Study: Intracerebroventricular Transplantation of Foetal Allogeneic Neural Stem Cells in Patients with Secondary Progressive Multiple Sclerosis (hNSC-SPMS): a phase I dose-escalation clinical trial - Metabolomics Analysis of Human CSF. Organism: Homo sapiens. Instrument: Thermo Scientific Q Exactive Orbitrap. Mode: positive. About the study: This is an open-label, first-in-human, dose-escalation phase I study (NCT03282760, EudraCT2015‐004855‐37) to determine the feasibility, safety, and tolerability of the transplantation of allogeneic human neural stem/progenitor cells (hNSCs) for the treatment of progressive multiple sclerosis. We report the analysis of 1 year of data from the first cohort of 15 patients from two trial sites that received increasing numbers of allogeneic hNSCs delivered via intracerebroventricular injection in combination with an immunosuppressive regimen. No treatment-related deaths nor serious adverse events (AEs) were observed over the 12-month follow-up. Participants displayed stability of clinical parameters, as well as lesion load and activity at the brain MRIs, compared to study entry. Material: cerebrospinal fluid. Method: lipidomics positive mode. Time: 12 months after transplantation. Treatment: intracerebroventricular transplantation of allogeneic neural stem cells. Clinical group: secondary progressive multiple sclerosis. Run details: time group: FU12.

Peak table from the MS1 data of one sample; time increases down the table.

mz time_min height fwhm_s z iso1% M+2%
653.1199 2.05 1.9e5 4 - - -
392.1088 2.05 1.1e5 13 - - -
310.3104 2.05 1.1e5 6 - - -
158.0124 2.05 7.2e4 11 - - -
485.2731 2.05 5.8e4 9 - - -
461.2899 2.05 5.6e4 9 - - -
420.3311 2.05 4.3e4 7 - - -
341.3055 2.07 1.7e5 12 - - -
354.2844 2.07 1.3e5 46 - - -
167.0483 2.07 6.9e4 11 - - -
342.0170 2.07 6.8e4 9 - - -
563.0908 2.09 1.3e5 7 - - -
496.4204 2.09 7.5e4 7 - - -
263.1338 2.09 5.4e4 41 - - -
387.3098 2.11 2.4e5 7 - - -
542.1023 2.11 1.0e5 6 - - -
778.2088 2.13 2.6e5 5 1 66 -
819.2363 2.13 2.1e5 9 - - -
820.2371 2.13 1.8e5 6 - - -
551.1658 2.15 2.8e5 4 - - -
724.4079 2.15 2.4e5 6 - - -
611.2143 2.15 2.2e5 5 1 58 -
449.3364 2.15 1.9e5 7 - - -
552.1649 2.15 1.7e5 5 - - -
659.2879 2.15 1.4e5 7 - - -
450.3400 2.15 9.1e4 7 - - -
336.3260 2.15 7.9e4 12 - - -
297.2784 2.15 7.0e4 6 - - -
163.0603 2.15 5.1e4 10 - - -
554.5335 2.17 2.1e5 7 1 58 -
159.0328 2.17 1.3e5 73 - - -
268.9958 2.17 1.2e5 10 - - -
342.0544 2.17 1.2e5 7 - - -
329.0355 2.17 1.2e5 10 - - -
619.1402 2.17 1.1e5 7 - - -
339.0386 2.17 1.1e5 26 - - -
269.9775 2.17 1.0e5 7 - - -
221.0848 2.17 8.2e4 14 - - -
283.0392 2.17 7.5e4 9 - - -
262.9813 2.17 6.7e4 10 - - -
